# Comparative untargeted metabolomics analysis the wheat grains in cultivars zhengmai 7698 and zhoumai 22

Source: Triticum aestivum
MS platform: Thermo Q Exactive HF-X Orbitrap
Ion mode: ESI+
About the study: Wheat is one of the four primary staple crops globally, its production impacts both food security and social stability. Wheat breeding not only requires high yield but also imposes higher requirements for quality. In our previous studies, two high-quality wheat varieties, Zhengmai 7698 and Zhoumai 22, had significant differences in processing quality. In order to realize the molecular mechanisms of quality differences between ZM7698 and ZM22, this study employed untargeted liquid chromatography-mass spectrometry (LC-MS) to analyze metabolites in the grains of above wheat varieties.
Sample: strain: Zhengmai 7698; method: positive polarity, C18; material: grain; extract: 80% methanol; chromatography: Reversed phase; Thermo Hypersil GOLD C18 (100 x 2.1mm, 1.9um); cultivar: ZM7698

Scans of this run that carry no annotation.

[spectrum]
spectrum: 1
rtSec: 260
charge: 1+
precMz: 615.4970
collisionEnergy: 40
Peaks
216.5991:100,
615.4943:100,
300.9630:28,
62.3752:21,
564.4661:12,
88.3830:12,
313.6476:11,
106.2807:11,
54.2350:10,
50.3647:9

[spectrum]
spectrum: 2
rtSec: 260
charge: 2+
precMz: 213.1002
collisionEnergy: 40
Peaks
181.0497:100,
183.9124:92,
154.0626:89,
55.9352:55,
201.9230:43,
213.1003:36,
216.7246:32,
203.9388:29,
185.9280:21,
168.9246:18,
172.9924:17,
130.9820:17,
231.9338:16,
109.0650:13

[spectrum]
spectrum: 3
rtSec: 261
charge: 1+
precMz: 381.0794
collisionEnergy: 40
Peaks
218.9974:100,
381.0771:87,
300.9734:25,
132.0579:15

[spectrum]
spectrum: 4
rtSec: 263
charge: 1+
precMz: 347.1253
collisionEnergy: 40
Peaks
136.0615:100,
300.9442:45,
300.9857:22,
333.8557:16,
136.0445:14,
110.9765:14,
246.0358:12

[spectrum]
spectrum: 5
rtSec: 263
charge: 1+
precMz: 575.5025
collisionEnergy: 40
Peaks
575.5052:100,
300.9489:53,
95.0860:51,
81.0700:40,
187.0312:34,
501.8041:28

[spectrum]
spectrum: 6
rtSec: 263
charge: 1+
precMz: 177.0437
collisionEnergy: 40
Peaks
130.9790:100,
114.9843:48,
148.9897:40,
70.9585:29,
56.9430:27,
132.9947:27,
158.9739:19,
72.9378:19,
90.9482:17,
105.9350:13,
55.9351:13,
84.9602:12,
88.9690:9,
74.9535:9

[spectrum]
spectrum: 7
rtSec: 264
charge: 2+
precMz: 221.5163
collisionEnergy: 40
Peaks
58.0659:100,
175.0870:19,
158.0601:12,
104.1074:8,
160.0759:7,
130.0654:7,
148.0758:6,
157.0763:5,
74.0607:4,
132.0447:4,
203.0825:4,
90.9482:4,
174.9004:4,
175.9764:4

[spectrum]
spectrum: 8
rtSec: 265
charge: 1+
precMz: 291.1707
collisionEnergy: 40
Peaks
215.2504:100,
218.8690:59,
261.8888:50,
55.9350:40,
277.9211:38,
208.8838:37,
72.9374:28,
174.0386:25,
273.8875:21,
84.9600:20,
236.8789:18,
263.9050:18,
175.0407:17,
276.8725:14

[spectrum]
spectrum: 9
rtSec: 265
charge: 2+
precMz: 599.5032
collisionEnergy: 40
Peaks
300.9527:100,
221.5476:91,
221.5265:52,
95.0855:44,
289.4778:41,
301.1312:40,
388.3305:36,
358.7297:36,
623.8996:36,
710.2880:34,
178.6570:34,
398.6692:34,
99.2135:33,
112.4068:33

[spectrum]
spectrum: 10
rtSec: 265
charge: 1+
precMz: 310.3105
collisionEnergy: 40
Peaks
217.7696:100,
310.3096:93,
219.8698:49,
208.8838:46,
300.9694:38,
218.8691:30,
295.8895:29,
150.0544:26,
226.8936:26,
293.2838:23,
190.8721:22,
236.8774:21,
197.8907:20,
277.8763:18

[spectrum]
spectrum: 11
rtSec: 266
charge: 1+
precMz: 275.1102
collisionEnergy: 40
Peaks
275.1100:100,
84.9602:9,
246.9025:8,
230.1392:7,
233.1297:7,
220.9051:7,
128.1071:6,
258.1335:6,
173.9617:6,
97.0291:5,
174.9020:5,
55.9353:5,
128.0703:5,
236.0895:5

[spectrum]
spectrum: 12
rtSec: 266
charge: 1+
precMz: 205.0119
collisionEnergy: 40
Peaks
58.0658:100,
190.9964:5,
205.0143:3

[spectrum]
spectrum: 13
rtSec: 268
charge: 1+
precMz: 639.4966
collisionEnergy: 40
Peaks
639.4938:100,
300.9735:38,
283.3011:21,
435.1661:18,
579.3372:17

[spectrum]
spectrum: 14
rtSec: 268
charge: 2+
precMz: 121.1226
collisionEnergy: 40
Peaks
84.9602:100,
58.9433:28,
111.0235:28,
219.0033:27,
91.9407:20,
55.9351:14,
97.0080:13,
92.9484:13,
72.9376:12,
78.9974:9,
102.9709:8,
218.9779:8,
75.9459:8,
88.9535:6

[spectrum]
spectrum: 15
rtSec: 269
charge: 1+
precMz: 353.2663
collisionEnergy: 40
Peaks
216.6423:100,
353.2655:60,
300.9680:27,
216.6688:21,
62.3729:19,
84.9599:18,
178.6435:16,
51.6837:15,
89.7853:15,
73.2949:14,
129.5879:14,
68.5530:14,
164.3492:14

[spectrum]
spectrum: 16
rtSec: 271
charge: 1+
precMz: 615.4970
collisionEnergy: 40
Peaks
615.4942:100,
300.9690:27,
272.9146:13,
312.1064:13

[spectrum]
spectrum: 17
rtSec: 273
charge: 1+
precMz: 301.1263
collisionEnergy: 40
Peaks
216.9437:100,
273.0274:56,
258.0511:52,
216.9171:50,
286.0467:44,
230.0581:39,
181.0496:31,
84.9603:27,
55.9352:25,
56.9657:21,
246.8551:20,
179.0026:19,
252.2476:19

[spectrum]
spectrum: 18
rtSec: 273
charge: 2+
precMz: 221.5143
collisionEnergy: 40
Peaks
58.0658:100,
175.0867:38,
158.0599:20,
130.0652:13,
157.0760:9,
148.0756:8,
203.0820:8,
161.9609:7,
104.1074:7,
132.0443:6,
160.0765:6,
74.0606:5,
90.9482:5,
176.0900:4

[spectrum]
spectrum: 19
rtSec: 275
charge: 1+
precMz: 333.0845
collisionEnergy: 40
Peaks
215.8733:100,
300.9642:23,
97.0286:23,
236.0434:17,
98.9755:16,
136.0616:15,
242.0561:14,
109.0282:13,
164.0231:12,
158.9966:11,
219.0176:10,
252.0572:10,
79.1135:9,
84.9600:9

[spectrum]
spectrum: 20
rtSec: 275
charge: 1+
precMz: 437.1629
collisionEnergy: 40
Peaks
437.1602:100,
214.1982:44,
214.2371:18,
300.9517:15,
214.1585:12,
144.8744:9,
301.0120:8,
261.1371:8,
214.2710:7,
344.8501:7,
94.0497:7

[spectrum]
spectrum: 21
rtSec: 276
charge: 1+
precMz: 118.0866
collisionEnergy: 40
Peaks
90.9481:100,
56.9430:97,
72.9379:93,
118.0864:91,
104.9636:70,
55.9351:45,
74.9533:40,
102.9478:32,
108.9585:22,
86.9532:19,
68.9830:17,
55.9462:16,
99.9354:16,
88.9689:15

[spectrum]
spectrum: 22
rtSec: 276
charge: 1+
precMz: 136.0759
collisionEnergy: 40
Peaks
90.9481:100,
55.9352:89,
106.9438:86,
72.9378:81,
60.9390:45,
93.9365:40,
102.9473:33,
89.9401:32,
59.9412:32,
134.1312:32,
71.9297:31,
128.9874:28

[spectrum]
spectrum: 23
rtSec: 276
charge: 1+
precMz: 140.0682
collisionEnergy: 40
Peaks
125.0236:100,
62.3696:92,
130.9812:57,
52.7757:45,
109.7121:41

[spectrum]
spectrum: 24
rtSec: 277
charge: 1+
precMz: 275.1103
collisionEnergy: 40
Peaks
275.1101:100,
260.9018:4,
220.9065:4,
159.0281:4,
230.1400:4,
84.9599:3,
246.9015:3,
72.9378:3,
55.9350:3,
192.9122:3,
258.1368:3,
233.1282:2,
86.0604:2,
90.9483:2

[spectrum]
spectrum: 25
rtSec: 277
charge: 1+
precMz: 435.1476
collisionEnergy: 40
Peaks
435.1476:100,
300.9716:14,
191.0702:6,
273.0944:5,
208.8845:5,
422.8033:4,
365.8068:3,
359.7898:3,
174.0370:3

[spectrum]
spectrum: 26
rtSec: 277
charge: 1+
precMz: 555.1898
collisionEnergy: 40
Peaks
555.1891:100,
300.9502:28,
520.7833:5,
297.8566:5

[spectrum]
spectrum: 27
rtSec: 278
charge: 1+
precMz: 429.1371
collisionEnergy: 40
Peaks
429.1367:100,
216.7753:14,
300.9737:5,
210.8435:2,
136.0614:2,
84.9602:2,
220.0299:2,
80.8817:2

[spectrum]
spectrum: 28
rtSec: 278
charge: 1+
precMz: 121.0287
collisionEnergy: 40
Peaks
84.9603:100,
111.0238:25,
97.0080:18,
88.9528:14,
93.0451:8,
102.9706:7,
58.9433:7,
78.9974:7,
106.9631:6,
55.9352:6,
104.9482:6,
70.9804:5,
53.9669:5

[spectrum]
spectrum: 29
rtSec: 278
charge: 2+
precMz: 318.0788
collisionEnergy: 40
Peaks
318.0788:100,
218.0733:19,
242.0560:14,
237.0532:13,
219.0184:9,
98.9755:8,
97.0289:8,
158.9969:7,
69.0342:7,
85.0287:7,
263.0609:7,
182.0343:7,
300.9599:6,
273.0956:6

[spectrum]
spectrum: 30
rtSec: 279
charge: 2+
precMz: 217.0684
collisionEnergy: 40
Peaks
202.9639:100,
215.2397:55,
138.9943:40,
72.0814:39,
158.9747:35,
183.9128:35,
99.0444:34,
217.0677:32,
160.9168:29,
203.0174:27,
220.9067:25,
186.9690:25,
130.9789:18,
84.9601:18

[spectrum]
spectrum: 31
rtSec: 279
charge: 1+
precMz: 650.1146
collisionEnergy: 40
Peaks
216.2630:100,
326.0086:61,
378.0244:51,
300.9484:46,
300.9816:42,
234.9893:40,
348.0978:33,
365.1039:30,
363.0974:29,
96.9405:25,
234.1750:23

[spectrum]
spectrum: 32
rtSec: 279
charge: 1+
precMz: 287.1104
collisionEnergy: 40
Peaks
287.1094:100,
216.8968:20,
203.0336:8,
81.0340:7,
175.0397:6,
87.9775:6,
216.8715:6,
147.0438:5,
124.0394:5,
56.9655:4,
273.0268:3,
55.9351:3,
84.9602:3,
62.9824:3

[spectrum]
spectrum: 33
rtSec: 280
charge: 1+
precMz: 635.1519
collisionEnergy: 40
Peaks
635.1574:100,
300.9431:17,
87.0677:9,
219.0177:8

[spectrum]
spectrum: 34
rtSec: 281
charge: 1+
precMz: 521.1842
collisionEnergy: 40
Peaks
521.1846:100,
300.9584:10,
141.0002:4,
359.1314:4,
461.5034:3,
277.3342:3

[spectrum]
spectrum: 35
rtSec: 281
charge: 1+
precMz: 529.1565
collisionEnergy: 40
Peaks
529.1562:100,
367.1028:5,
300.9862:4,
300.9442:3,
417.1367:2,
201.9193:2,
96.8783:1,
289.1111:1,
62.0129:1,
153.0515:1

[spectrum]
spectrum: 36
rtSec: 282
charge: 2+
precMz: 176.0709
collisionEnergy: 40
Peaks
176.0704:100,
84.9602:40,
130.9790:37,
130.0650:15,
114.9843:15,
148.9898:13,
149.0117:13,
90.9482:11,
145.0273:9,
55.9351:9,
132.9946:9,
300.9570:8,
70.9584:8,
72.9378:7

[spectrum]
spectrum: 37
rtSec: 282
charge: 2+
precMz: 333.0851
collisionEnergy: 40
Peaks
333.0813:100,
236.0442:22,
242.0548:17,
252.0572:12,
182.0338:8,
98.9757:7,
219.0181:7,
164.0231:7,
263.0599:7,
97.0288:7,
158.9968:7,
254.0548:6,
85.0289:6,
109.0288:5

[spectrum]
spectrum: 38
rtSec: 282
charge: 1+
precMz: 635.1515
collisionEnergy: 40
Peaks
300.9699:100,
133.1028:71,
434.4782:69

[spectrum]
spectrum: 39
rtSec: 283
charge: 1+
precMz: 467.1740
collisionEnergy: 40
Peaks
467.1797:100,
213.9505:17,
335.0941:15,
213.9918:10,
422.8048:7,
336.8013:7,
300.9666:6,
203.0529:5,
230.2223:4,
382.8104:4,
213.8774:4,
305.1209:4,
364.7966:4,
214.0646:4

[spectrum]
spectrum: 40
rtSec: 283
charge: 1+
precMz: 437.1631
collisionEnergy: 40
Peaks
437.1623:100,
275.1107:2

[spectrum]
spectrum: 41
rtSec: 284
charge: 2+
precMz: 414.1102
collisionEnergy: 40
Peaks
414.1095:100,
213.7316:31,
333.0840:27,
236.0447:15,
182.0330:11,
219.0177:11,
263.0593:11,
85.0291:11,
323.0805:10,
242.0561:10,
191.0387:9,
300.9608:9,
212.0447:8,
158.9968:8

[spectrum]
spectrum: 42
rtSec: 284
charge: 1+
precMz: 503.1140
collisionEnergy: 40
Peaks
503.1127:100,
215.9748:47,
219.0180:16,
300.9514:13,
98.9757:10,
158.9967:10,
300.9860:6,
185.0129:6,
453.2823:6,
124.9903:6,
70.0503:5,
397.2788:5,
97.8552:5

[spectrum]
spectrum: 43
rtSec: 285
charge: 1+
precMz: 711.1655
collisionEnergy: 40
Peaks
665.1595:100,
219.0185:82,
279.0403:74,
261.0283:60,
201.0078:43,
98.9756:43,
300.9674:42,
237.0283:35,
525.1110:33,
158.9968:33,
185.0115:16,
177.0080:16,
170.9969:16,
110.9759:15

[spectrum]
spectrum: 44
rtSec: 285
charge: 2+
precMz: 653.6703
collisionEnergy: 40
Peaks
215.2205:100,
276.9995:76,
681.1340:73,
145.0494:61,
234.9898:59,
127.0388:42,
140.0472:40,
97.0288:29,
109.0286:29,
300.9513:26,
163.0605:21,
519.0767:21,
141.0536:18,
379.0313:17

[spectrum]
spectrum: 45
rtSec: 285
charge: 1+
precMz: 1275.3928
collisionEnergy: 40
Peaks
300.9585:100,
649.1935:65,
709.6008:37,
747.8680:17,
231.1270:16,
599.1536:16,
781.4235:16,
91.0759:15,
94.9236:15

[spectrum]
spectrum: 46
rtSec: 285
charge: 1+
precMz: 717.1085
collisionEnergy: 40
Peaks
213.8290:100,
300.9794:18,
234.9913:14,
277.0013:14,
158.9751:11,
519.0834:7,
216.9794:6,
473.8372:6,
430.3270:6,
681.1326:6,
63.0806:5

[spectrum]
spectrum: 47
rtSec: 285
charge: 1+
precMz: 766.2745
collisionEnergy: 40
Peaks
140.0683:100,
300.9724:44,
710.4580:14,
74.0971:11,
199.9333:9,
205.2129:8,
275.0616:7,
114.0201:7

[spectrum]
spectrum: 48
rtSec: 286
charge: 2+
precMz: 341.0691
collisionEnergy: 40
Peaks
140.0469:100,
85.0289:82,
277.0011:67,
97.0289:48,
234.9903:40,
109.0286:35,
145.0499:33,
250.0420:32,
300.9543:31,
249.5426:30,
69.0342:27,
127.0391:24,
279.0002:23,
259.5458:23

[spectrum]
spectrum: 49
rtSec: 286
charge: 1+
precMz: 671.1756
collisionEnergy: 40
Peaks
671.1799:100,
300.9433:68,
177.0148:47,
300.9849:44,
369.0314:42,
266.9992:40,
104.9923:35,
318.0524:20,
166.9827:20,
148.8177:20

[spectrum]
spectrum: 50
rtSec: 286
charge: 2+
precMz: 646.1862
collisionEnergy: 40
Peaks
333.0837:100,
646.1857:28,
236.0443:26,
333.5850:15,
252.0573:13,
242.0546:11,
145.0497:10,
97.0289:9,
219.0179:9,
182.0337:7,
127.0391:7,
279.0397:6,
173.0285:6,
158.9968:6

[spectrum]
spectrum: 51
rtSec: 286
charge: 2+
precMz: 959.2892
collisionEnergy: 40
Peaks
300.9729:100,
646.1794:80,
333.0816:58,
646.6881:42,
236.0434:36,
710.0886:28,
252.0589:20,
357.6672:19,
219.0132:18,
369.6186:18,
445.5677:16,
137.7010:15

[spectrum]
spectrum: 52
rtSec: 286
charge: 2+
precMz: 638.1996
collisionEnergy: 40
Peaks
325.0948:100,
649.1809:89,
145.0494:79,
245.0505:69,
97.0288:54,
244.0693:44,
127.0390:39,
300.9823:39,
325.5970:31,
305.0725:31,
109.0290:30,
300.9390:27,
487.1342:25,
141.0551:24

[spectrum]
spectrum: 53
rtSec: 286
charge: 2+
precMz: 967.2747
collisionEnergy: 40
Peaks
300.9832:100,
300.9411:96,
709.5636:63,
681.1304:48,
799.1405:38,
419.2949:34,
358.5526:32,
289.2964:30

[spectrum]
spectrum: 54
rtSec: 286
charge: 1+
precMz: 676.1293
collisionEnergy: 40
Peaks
374.0306:100,
300.9709:67,
271.9972:37,
171.0667:33,
85.0288:30,
300.9240:29,
305.1254:25,
256.9761:25,
370.1509:24,
423.1582:24,
306.2451:23,
91.0425:23,
290.0107:22

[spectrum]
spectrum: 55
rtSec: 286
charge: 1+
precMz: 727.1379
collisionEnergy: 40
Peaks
300.9518:100,
714.3450:38,
414.1096:35,
300.9944:22,
640.4196:11,
106.0082:8

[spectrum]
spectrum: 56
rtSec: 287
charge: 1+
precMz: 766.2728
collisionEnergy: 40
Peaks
140.0681:100,
300.9828:25,
709.7816:15,
300.9405:14,
74.0974:10,
599.2946:8,
734.8631:7,
245.8488:7

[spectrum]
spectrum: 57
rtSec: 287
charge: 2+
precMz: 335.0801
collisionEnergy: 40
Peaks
335.0792:100,
238.0407:20,
244.0514:16,
254.0536:12,
97.0287:11,
85.0292:10,
215.4281:9,
237.5455:8,
102.9680:8,
184.0304:7,
265.0553:7,
223.0096:7,
98.9752:6,
162.9893:6

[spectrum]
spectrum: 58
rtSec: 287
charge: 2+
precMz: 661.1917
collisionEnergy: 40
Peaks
348.0888:100,
333.0826:41,
661.1940:38,
348.5923:23,
242.0550:20,
267.0623:14,
300.9506:14,
279.0394:13,
219.0173:13,
98.9756:11,
171.0650:11,
236.0448:11,
97.0286:10,
665.1592:10

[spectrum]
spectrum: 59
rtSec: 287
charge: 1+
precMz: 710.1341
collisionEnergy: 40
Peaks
386.0312:100,
300.9781:89,
234.9899:41,
277.0015:33,
144.9574:22,
304.2060:21,
219.0171:19,
210.9680:19,
120.1172:17

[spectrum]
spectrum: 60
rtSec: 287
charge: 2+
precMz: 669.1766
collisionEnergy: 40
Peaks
669.1704:100,
170.0576:100,
171.0650:90,
234.9906:61,
221.5424:54,
277.0020:49,
681.1346:49,
300.9794:47,
127.0392:44,
139.0384:44,
97.0288:42,
221.5218:33,
145.0493:32,
300.9177:29

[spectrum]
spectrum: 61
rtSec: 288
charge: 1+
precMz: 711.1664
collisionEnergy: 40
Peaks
277.0005:100,
234.9896:97,
158.9738:52,
219.0173:48,
279.0383:46,
665.1557:42,
216.9788:42,
261.0287:31,
549.0894:30,
379.0326:28,
201.0082:27,
387.0360:27,
525.1120:26,
541.0850:25

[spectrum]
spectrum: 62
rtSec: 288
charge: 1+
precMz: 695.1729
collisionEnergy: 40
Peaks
695.1788:100,
216.1488:30,
219.0184:11,
98.9754:11,
525.1110:10,
279.0371:7,
216.1759:7,
300.9745:6,
261.0283:6,
110.9756:5,
201.0074:5,
300.9412:4,
237.0287:4,
245.0521:4

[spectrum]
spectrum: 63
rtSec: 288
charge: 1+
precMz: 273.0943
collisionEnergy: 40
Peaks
273.0945:100,
258.9024:3,
202.9127:3,
126.0917:2,
70.0656:2,
81.0340:1,
55.9351:1,
156.0429:1,
58.9599:1

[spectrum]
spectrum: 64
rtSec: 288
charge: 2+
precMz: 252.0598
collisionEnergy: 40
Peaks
252.0566:100,
136.0618:41,
182.0336:34,
98.9757:22,
237.0526:20,
236.5484:14,
236.0451:13,
158.9968:12,
85.0287:11,
173.0284:11,
97.0285:10,
193.0979:9,
90.0916:9,
217.0882:9

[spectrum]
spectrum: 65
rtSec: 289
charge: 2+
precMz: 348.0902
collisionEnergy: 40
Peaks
348.0888:100,
242.0548:15,
267.0625:14,
219.0176:12,
139.0390:10,
98.9758:9,
158.9967:9,
171.0654:9,
251.0495:7,
263.0600:7,
279.0394:7,
182.0339:7,
214.1149:6,
201.0072:6

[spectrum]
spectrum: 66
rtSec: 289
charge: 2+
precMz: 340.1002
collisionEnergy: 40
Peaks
340.0999:100,
85.0289:23,
259.0740:19,
171.0652:17,
139.0391:14,
127.0387:14,
217.3829:14,
97.0288:13,
245.0516:13,
234.0661:12,
140.0459:10,
109.0284:10,
145.0497:10,
276.9993:8

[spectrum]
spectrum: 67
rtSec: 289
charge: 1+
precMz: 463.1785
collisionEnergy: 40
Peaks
463.1792:100,
365.1080:1,
301.1255:1,
287.1107:1,
70.0655:1,
217.2630:1

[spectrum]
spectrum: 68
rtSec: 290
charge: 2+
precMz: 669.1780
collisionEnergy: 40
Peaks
300.9730:100,
221.5454:64,
170.0578:48,
171.0661:47,
221.5246:44,
221.5674:40,
325.0007:30,
154.0934:30,
474.3021:28,
195.9749:28,
132.2885:26

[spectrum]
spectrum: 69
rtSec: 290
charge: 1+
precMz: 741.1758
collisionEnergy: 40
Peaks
214.2288:100,
214.2552:41,
300.9717:38,
388.4319:10,
62.0602:9,
406.0427:9,
191.0313:8

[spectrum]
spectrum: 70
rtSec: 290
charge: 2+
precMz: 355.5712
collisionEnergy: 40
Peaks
211.9766:100,
170.0574:94,
213.6976:91,
253.9874:72,
192.0400:57,
234.9903:53,
196.9536:51,
139.0842:35,
211.9415:32,
215.9720:31,
277.0003:28,
158.9742:27,
214.9636:27,
193.0470:25

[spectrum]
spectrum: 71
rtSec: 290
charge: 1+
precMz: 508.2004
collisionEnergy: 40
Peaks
508.2014:100,
347.0935:8,
378.1343:6,
361.1102:5,
300.9466:5,
184.0607:5,
213.7516:4,
434.1163:3,
93.9341:3,
300.9838:3,
89.0346:3,
229.7750:3

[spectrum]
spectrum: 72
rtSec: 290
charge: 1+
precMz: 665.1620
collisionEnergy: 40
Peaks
665.1684:100,
219.0179:11,
279.0379:8,
525.1150:8,
98.9755:6,
261.0282:5,
237.0275:5,
201.0079:4,
158.9965:4,
73.9093:3,
73.9044:3,
110.9753:2,
177.0080:2,
170.9967:2

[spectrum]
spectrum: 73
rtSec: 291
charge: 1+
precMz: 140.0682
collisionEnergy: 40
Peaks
125.0234:100,
62.3427:95,
95.5873:82,
90.1393:67,
61.9841:64

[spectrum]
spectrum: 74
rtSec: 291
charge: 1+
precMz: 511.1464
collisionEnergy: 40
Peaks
511.1443:100,
493.1349:5,
365.1050:5,
300.9607:2,
349.0964:2,
85.0292:2,
84.0808:2,
305.2471:2,
121.1134:1,
269.8052:1,
447.1378:1

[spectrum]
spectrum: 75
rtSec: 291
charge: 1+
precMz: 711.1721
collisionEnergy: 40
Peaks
234.9893:100,
300.9425:86,
277.0010:77,
300.9862:71,
158.9743:54,
665.1610:47,
279.0385:45,
549.0849:44,
379.0330:36,
219.0189:34,
387.0388:30,
261.0273:27,
337.0238:26,
216.9801:25

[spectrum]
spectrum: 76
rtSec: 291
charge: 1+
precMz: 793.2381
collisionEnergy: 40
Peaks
219.2776:100,
793.2360:98,
558.4348:27,
225.7454:25

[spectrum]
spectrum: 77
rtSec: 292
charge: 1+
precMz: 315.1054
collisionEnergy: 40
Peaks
315.1055:100,
183.0661:4,
237.0770:3,
70.0659:3,
291.0390:3,
300.9402:3,
300.9797:3,
205.0506:3,
273.0313:2,
272.0701:2,
207.0675:2,
85.0289:2,
300.0649:1,
89.0600:1

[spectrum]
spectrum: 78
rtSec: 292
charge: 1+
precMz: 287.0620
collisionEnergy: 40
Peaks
87.9775:100,
287.0596:94,
216.0691:11,
222.0740:7,
175.0395:5,
203.0342:4,
111.0077:3,
125.0430:3,
124.0390:3

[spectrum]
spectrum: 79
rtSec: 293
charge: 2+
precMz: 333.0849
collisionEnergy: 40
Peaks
333.0828:100,
236.0441:21,
242.0547:18,
252.0570:16,
219.0176:10,
182.0336:9,
263.0605:9,
98.9757:8,
254.0543:8,
158.9965:7,
85.0289:7,
97.0288:7,
279.0387:6,
109.0286:5

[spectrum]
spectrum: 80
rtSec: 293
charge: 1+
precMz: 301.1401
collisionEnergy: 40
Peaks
301.1250:100,
301.0684:2,
301.0789:2,
300.9722:1,
301.2072:1

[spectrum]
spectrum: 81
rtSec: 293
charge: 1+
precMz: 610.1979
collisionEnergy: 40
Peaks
124.0397:100,
216.1456:81,
268.0815:76,
216.1727:69,
106.0290:61,
448.1412:52,
300.9543:42,
286.0902:23,
430.1332:22,
507.9362:20,
488.1753:19,
460.1791:16,
300.9892:16,
221.2692:15

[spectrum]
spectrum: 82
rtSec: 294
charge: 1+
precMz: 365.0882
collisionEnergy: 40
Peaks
203.0545:100,
185.0421:34,
203.0355:33,
319.0893:9,
234.9917:6,
273.0832:5,
300.9688:5,
98.9758:4,
84.0816:3,
291.0945:3

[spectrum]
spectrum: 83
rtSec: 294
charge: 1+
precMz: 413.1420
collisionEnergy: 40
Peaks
413.1437:100,
98.9758:4,
300.9615:4,
70.0658:3,
219.0187:3,
301.1406:3,
97.0289:3,
171.0667:3,
375.0464:2,
206.2387:2,
85.0291:2,
223.8220:2,
170.9952:2,
277.0025:2

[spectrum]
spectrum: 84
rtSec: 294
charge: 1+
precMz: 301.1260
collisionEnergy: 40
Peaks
301.1252:100,
217.7557:2

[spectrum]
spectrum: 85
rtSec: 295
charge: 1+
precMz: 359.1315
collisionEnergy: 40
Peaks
345.1306:100,
359.1304:65,
132.0446:21,
302.1248:14,
201.0184:11,
327.0486:11,
259.1191:9,
151.0617:8,
346.1329:8,
284.1146:7,
183.0078:5,
194.0679:5,
257.1027:4,
327.1208:4

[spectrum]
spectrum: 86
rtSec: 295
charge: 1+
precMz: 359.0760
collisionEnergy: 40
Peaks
345.1303:100,
132.0444:18,
302.1245:13,
259.1183:9,
327.0496:9,
201.0187:7,
151.0610:7,
284.1144:6,
242.0919:4,
327.1183:4,
257.1038:4,
183.0077:4,
194.0677:4,
229.0135:4

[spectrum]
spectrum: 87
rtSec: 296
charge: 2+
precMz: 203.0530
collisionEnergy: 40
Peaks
203.0527:100,
215.1687:23,
84.9603:16,
144.1019:12,
189.0009:11,
186.1114:9,
143.1178:8,
140.1066:8,
175.0758:6,
58.0657:5,
171.0634:5,
161.1077:4,
188.9487:4,
86.0966:4

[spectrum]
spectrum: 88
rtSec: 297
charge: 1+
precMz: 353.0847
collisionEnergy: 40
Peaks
300.9544:100,
236.9889:95,
255.0003:92,
70.0657:91,
191.1470:80,
98.9753:77,
237.0298:64,
241.0728:63,
84.0814:54,
323.9224:52,
160.0606:52,
263.0588:51,
190.1421:46,
126.8495:43

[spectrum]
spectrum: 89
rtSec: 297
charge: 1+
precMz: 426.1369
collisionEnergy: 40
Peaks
426.1374:100,
98.9755:3,
300.9626:3,
70.0659:3,
261.0308:2,
56.9655:2,
150.0771:2,
146.0834:2,
303.3204:2,
201.0087:2,
139.8895:2,
214.2205:2,
66.0449:1

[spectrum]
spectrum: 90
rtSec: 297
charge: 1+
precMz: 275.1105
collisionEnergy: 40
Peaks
275.1096:100,
84.9601:5,
113.0238:3,
128.1074:3,
85.0288:3,
98.9759:3,
86.0607:3,
70.0659:2,
128.0710:2,
72.0814:2,
105.0701:2,
72.9376:2,
57.0344:2,
55.9353:2

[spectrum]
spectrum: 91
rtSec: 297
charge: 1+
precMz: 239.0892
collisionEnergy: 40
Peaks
239.0905:100,
151.0394:9,
84.9602:7,
95.0857:7,
204.0657:7,
181.0491:6,
180.0746:6,
222.0771:5,
194.1179:5,
133.0646:5,
70.0658:5,
105.0697:4,
196.9338:4,
161.0607:4
